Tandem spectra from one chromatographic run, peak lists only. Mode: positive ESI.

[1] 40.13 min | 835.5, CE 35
large: [802.9 / 752.8 / 696.5 / 794.3 / 753.7]
medium: [794.9 / 738.8 / 795.6 / 817.5 / 548.2 / 398.3 / 682.2 / 396.2 / 653.6 / 816.4 / 761.1 / 439.1 / 554.2 / 825.8 / 444.1 / 555.4]
small: [776.8 / 472.3 / 803.7 / 409.2 / 618.8 / 697.5 / 623.5]

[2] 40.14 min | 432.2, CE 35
large: [415.2]
medium: [414.4]
small: [295.1 / 423.3]

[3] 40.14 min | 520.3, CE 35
large: [184.2 / 502.3]

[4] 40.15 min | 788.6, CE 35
large: [680.7 / 609.4 / 524.5 / 603.5 / 770.3 / 454.2 / 504.6 / 429.1 / 503.8 / 771.0 / 525.3]
medium: [395.2 / 563.0 / 237.3 / 508.7 / 608.5 / 633.4 / 462.0 / 506.4 / 523.5 / 724.3 / 521.9 / 518.3 / 371.3]

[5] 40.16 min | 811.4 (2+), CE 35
large: [736.9]
medium: [680.2 / 788.5 / 666.2 / 681.0 / 1165.6]
small: [1164.8 / 793.5 / 722.7 / 1222.6 / 1066.4 / 1166.5 / 728.1 / 1065.4 / 723.5 / 737.9 / 995.4 / 1221.6 / 667.0 / 994.4 / 802.0 / 794.3 / 714.8 / 308.2]

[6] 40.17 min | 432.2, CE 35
large: [415.2]
medium: [414.4]
small: [422.8 / 386.6]

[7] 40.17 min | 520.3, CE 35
large: [184.1 / 502.4]

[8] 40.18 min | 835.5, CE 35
large: [803.2]
medium: [753.1 / 696.0 / 794.3 / 752.2 / 795.0 / 696.9 / 548.5 / 825.7 / 781.9 / 682.3]
small: [687.7 / 817.2 / 761.2 / 680.5 / 308.3 / 429.2 / 732.3 / 818.0 / 609.5 / 802.4 / 753.9 / 507.3 / 744.2 / 438.3 / 738.9 / 479.5 / 808.4]

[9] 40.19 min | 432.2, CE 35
large: [415.0]
small: [397.2]

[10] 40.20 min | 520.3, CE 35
large: [184.2 / 502.3]

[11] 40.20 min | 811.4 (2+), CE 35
large: [736.7 / 680.2]
medium: [737.6 / 788.4 / 723.0 / 1165.5 / 681.0 / 666.2 / 1164.5]
small: [793.6 / 1066.4 / 1222.5 / 1065.6 / 1166.6 / 1221.6 / 728.3 / 666.9 / 801.9 / 456.3 / 1067.4 / 1223.9 / 727.7 / 794.5 / 994.6 / 1137.2 / 308.1]

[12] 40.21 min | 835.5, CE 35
large: [802.8 / 803.7]
medium: [752.7 / 696.2 / 682.5 / 753.5 / 817.9 / 553.5 / 738.7 / 491.2 / 696.9 / 794.7 / 704.2 / 809.5 / 818.6 / 743.9 / 707.0 / 811.9 / 642.6]
small: [526.3 / 817.1 / 337.9 / 643.2 / 601.4 / 609.2 / 687.1 / 779.8 / 278.1]

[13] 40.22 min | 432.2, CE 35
large: [415.0]

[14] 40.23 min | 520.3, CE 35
large: [184.1 / 502.4]

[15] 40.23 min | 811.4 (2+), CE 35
large: [737.1 / 680.1 / 736.3]
medium: [722.7 / 1164.5 / 788.5 / 1165.5 / 666.1 / 787.8 / 680.9]
small: [1065.4 / 793.2 / 794.0 / 1222.5 / 1221.5 / 727.7 / 1066.4 / 666.9 / 723.5 / 1166.6 / 801.6 / 994.4 / 308.2 / 995.5 / 1223.4 / 456.2 / 538.3 / 728.5]

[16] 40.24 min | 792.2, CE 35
large: [378.0]
medium: [310.1]
small: [377.0 / 774.3 / 584.0 / 614.3 / 773.4 / 246.0 / 568.0 / 308.0 / 603.3 / 627.7 / 236.2]

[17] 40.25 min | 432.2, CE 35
large: [415.0]
small: [397.2]

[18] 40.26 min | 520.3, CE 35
large: [184.1 / 502.3]

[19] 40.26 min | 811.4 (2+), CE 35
large: [736.7]
medium: [680.2 / 737.4 / 1165.5 / 788.6 / 666.1 / 722.7 / 680.9 / 1164.5]
small: [787.9 / 793.2 / 1222.5 / 1066.4 / 1065.5 / 794.0 / 1221.5 / 727.7 / 1166.5 / 994.4 / 666.8 / 723.5 / 728.5 / 308.2 / 1223.6 / 995.4 / 456.2 / 801.7 / 738.1]

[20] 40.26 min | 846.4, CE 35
large: [716.2 / 771.9 / 680.8 / 828.4]
medium: [814.5 / 800.7 / 728.5 / 823.6 / 802.7 / 772.7 / 701.7 / 652.2 / 502.6 / 715.0 / 679.8 / 818.3 / 688.5 / 609.3 / 704.1 / 810.8 / 308.1 / 565.4 / 829.0 / 648.4]
small: [527.2 / 510.6 / 480.0]

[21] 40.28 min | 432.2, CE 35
large: [415.0]

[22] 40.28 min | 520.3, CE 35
large: [184.1 / 502.4]

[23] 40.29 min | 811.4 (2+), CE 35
large: [736.7 / 680.2]
medium: [737.5 / 722.9 / 788.3 / 1165.5 / 666.2 / 680.9]
small: [1164.5 / 1222.5 / 1066.4 / 793.2 / 793.9 / 1166.5 / 789.0 / 667.0 / 671.7 / 994.5 / 1221.4 / 1065.4 / 727.8 / 1223.6 / 995.3 / 308.3 / 802.1 / 1067.5 / 681.7 / 728.6]

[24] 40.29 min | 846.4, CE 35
large: [823.9 / 828.0]
medium: [701.3 / 728.6 / 772.1 / 810.6 / 813.3 / 770.4 / 758.2 / 679.8 / 555.3 / 814.4 / 491.5]
small: [688.2 / 626.6 / 723.1 / 482.1 / 478.3 / 603.7 / 680.7 / 828.8 / 684.0 / 690.2]

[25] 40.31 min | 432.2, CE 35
large: [415.0]
small: [397.2]

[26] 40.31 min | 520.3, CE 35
large: [184.1 / 502.4]

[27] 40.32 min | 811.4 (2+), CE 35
large: [737.0 / 680.5]
medium: [736.4 / 788.4 / 722.9 / 1165.6 / 666.2 / 679.9]
small: [793.6 / 1164.6 / 1066.5 / 737.8 / 728.0 / 666.9 / 1222.5 / 1166.5 / 995.4 / 1221.7 / 1065.4 / 1223.6 / 308.3 / 994.5 / 802.0 / 681.3 / 728.8 / 794.4 / 1067.5 / 791.2]

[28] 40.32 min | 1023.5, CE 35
large: [612.1 / 891.3 / 965.7 / 994.5]
medium: [643.4]

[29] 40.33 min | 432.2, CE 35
large: [415.1]
medium: [414.4]
small: [422.3 / 295.1]

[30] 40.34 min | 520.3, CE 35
large: [184.1 / 502.3]

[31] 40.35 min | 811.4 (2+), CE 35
large: [736.7 / 680.1]
medium: [737.4 / 788.2 / 1165.5 / 723.0 / 666.2 / 1164.5 / 681.0]
small: [793.2 / 1222.5 / 1065.5 / 1066.5 / 793.9 / 1166.5 / 788.9 / 722.3 / 1221.5 / 728.3 / 994.3 / 666.9 / 995.6 / 801.8 / 1223.7 / 727.6]

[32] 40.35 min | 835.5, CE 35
large: [802.8]
medium: [682.3 / 753.3 / 696.4 / 817.8 / 794.4 / 752.5 / 826.1 / 803.8 / 548.0 / 739.0 / 744.2 / 455.7 / 674.4 / 703.5]
small: [627.8 / 697.3 / 639.5 / 811.1 / 820.6 / 352.7 / 579.0 / 738.1 / 473.7 / 478.4 / 706.8 / 793.5 / 723.5]

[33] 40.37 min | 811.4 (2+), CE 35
large: [736.8 / 680.5]
medium: [737.4 / 788.5 / 1165.5 / 722.9 / 666.2 / 1164.6]
small: [679.8 / 1222.6 / 793.9 / 1166.5 / 1066.4 / 738.0 / 793.2 / 1065.5 / 727.9 / 666.9 / 671.9 / 1221.5 / 1223.7 / 995.4 / 308.2 / 994.5 / 1067.4 / 789.4]

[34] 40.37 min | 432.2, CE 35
large: [415.1]
medium: [414.4]
small: [386.4 / 269.8]

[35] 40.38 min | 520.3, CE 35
large: [184.2 / 502.3]
small: [345.1]

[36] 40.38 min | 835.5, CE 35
large: [752.9 / 696.1]
medium: [817.5 / 803.0 / 793.9 / 794.7 / 803.8 / 549.1 / 682.3 / 802.2 / 689.5 / 821.0 / 548.0 / 785.6 / 761.7 / 697.0 / 704.4]
small: [624.2 / 542.0 / 669.6 / 472.2 / 421.8 / 808.0 / 780.3 / 791.0 / 635.8 / 439.0 / 473.4]

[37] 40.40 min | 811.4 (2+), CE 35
large: [736.9]
medium: [680.2 / 788.6 / 1165.6 / 666.2 / 722.7]
small: [680.9 / 793.5 / 1164.7 / 1222.6 / 1066.6 / 728.2 / 723.4 / 1166.5 / 667.0 / 995.5 / 802.0 / 737.9 / 1065.4 / 1221.6 / 308.3 / 994.4]

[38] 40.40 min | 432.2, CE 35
large: [415.1]
medium: [414.4]
small: [386.2 / 311.2 / 402.2 / 372.2 / 422.9 / 397.2 / 277.3 / 137.3]

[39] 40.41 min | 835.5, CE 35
large: [803.0 / 752.9 / 794.5 / 696.6]
medium: [682.4 / 821.8 / 548.5 / 826.0 / 537.7 / 687.4]
small: [668.7 / 729.9 / 789.7 / 290.3 / 753.9 / 784.9 / 809.6 / 654.3 / 396.3 / 810.5 / 634.5 / 624.9 / 623.3 / 738.7 / 807.7 / 590.3 / 669.4 / 490.0]

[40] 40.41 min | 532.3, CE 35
large: [497.1 / 353.1]
medium: [514.9 / 335.3]
small: [261.2 / 513.8 / 523.5 / 243.2 / 362.4 / 229.2 / 466.3]

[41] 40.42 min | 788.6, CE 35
large: [742.1 / 526.2 / 553.2]
medium: [576.3 / 508.4 / 524.5 / 649.3 / 502.3 / 746.1 / 505.4 / 609.1 / 584.5 / 603.3 / 626.5 / 752.5 / 523.4 / 575.6 / 362.2 / 522.5 / 366.3 / 504.4 / 739.6 / 770.5]
small: [704.1 / 708.7 / 503.6 / 605.0 / 771.8]

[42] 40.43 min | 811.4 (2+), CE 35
large: [736.9]
medium: [680.2 / 788.5 / 1165.5 / 723.0 / 680.9]
small: [666.2 / 1164.6 / 1222.5 / 1066.5 / 793.9 / 1166.5 / 727.8 / 737.9 / 995.5 / 793.2 / 1223.6 / 666.8 / 994.4 / 1221.5 / 802.0 / 1065.5 / 308.2]

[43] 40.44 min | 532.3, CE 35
large: [497.2 / 353.3]
medium: [335.3 / 514.5 / 261.3 / 352.7]
small: [243.3 / 461.4 / 515.4 / 402.4 / 437.1 / 452.1 / 498.2 / 476.8 / 487.2 / 425.5 / 470.5 / 378.1]

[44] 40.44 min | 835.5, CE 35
large: [696.4 / 752.7 / 802.7 / 803.8]
medium: [794.2 / 682.2 / 808.9 / 753.6 / 408.3 / 737.3 / 772.5 / 743.8 / 739.1 / 744.5 / 795.0 / 738.4 / 697.3 / 572.6 / 748.5 / 455.1 / 671.1 / 601.5 / 397.5 / 677.4 / 761.6]
small: [313.6 / 718.4 / 740.1]

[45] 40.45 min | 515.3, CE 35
large: [497.2 / 350.4]
medium: [468.7 / 479.3 / 353.1 / 462.6 / 461.3 / 379.6 / 453.3 / 427.9 / 476.2]
small: [279.0 / 506.0 / 335.3 / 486.3 / 414.9 / 221.0 / 343.2 / 183.9 / 359.1 / 422.9 / 407.1 / 309.3 / 419.4 / 493.5 / 223.0 / 442.4 / 333.2]

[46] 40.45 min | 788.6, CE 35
large: [619.3 / 742.1 / 680.7 / 769.9]
medium: [553.5 / 506.3 / 596.0 / 651.5 / 603.2 / 504.6 / 502.4 / 447.5 / 523.0 / 361.0 / 698.2 / 525.1 / 446.1 / 605.7 / 623.6 / 728.4 / 626.2 / 282.2 / 363.3 / 608.6]
small: [697.6 / 743.5 / 307.0 / 612.4]

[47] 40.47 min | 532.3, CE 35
large: [497.2 / 353.2]
medium: [514.5 / 261.2]
small: [243.2 / 335.1 / 523.3 / 513.7 / 446.3 / 317.1 / 515.2 / 501.3 / 335.7 / 461.3 / 351.5 / 179.1]

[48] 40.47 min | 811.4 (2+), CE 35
large: [736.7 / 680.4]
medium: [737.4 / 1165.5 / 679.8 / 722.8 / 788.4 / 789.1 / 666.1]
small: [793.9 / 728.0 / 1066.4 / 1164.5 / 1166.6 / 1221.6 / 1222.5 / 681.4 / 995.6 / 723.5 / 780.0 / 1065.4 / 308.2 / 1223.7 / 994.3 / 793.1 / 666.9 / 583.2 / 1067.5]

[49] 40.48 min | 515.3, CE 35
large: [497.2 / 341.3 / 350.4 / 422.6]
medium: [506.3 / 485.4 / 456.2 / 461.2 / 507.1 / 368.2 / 413.3 / 285.8 / 353.1 / 210.9 / 380.9 / 303.3 / 499.4 / 415.9 / 477.7 / 317.3 / 335.4 / 425.8 / 433.3 / 397.3 / 239.0 / 469.1 / 455.3 / 375.9]

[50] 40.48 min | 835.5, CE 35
large: [753.1 / 802.6]
medium: [793.6 / 803.5 / 696.3 / 697.1 / 794.3 / 695.5 / 817.4 / 811.9 / 731.7 / 760.8 / 818.1 / 746.3 / 601.5]
small: [716.0 / 549.0 / 309.1 / 733.4 / 509.3 / 681.9 / 761.5 / 537.1 / 619.4 / 273.0 / 515.8 / 687.1 / 766.0]

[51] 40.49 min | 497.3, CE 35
large: [335.3]
medium: [479.2 / 443.4 / 461.3 / 261.3 / 351.2 / 369.3]
small: [243.3 / 315.3 / 173.3 / 159.2 / 317.3 / 333.3 / 201.1 / 289.2 / 387.2 / 187.2 / 185.3 / 327.3 / 183.2 / 301.3 / 425.3 / 323.3 / 341.3 / 303.5 / 377.3 / 405.1 / 171.2]

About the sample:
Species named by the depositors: Spinacia oleracea
Instrument: LTQ-FT (Thermo Fisher Scientific)
Sample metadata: organism: Spinacia oleracea; cultivar: Nihon; tissue: leaf
Study: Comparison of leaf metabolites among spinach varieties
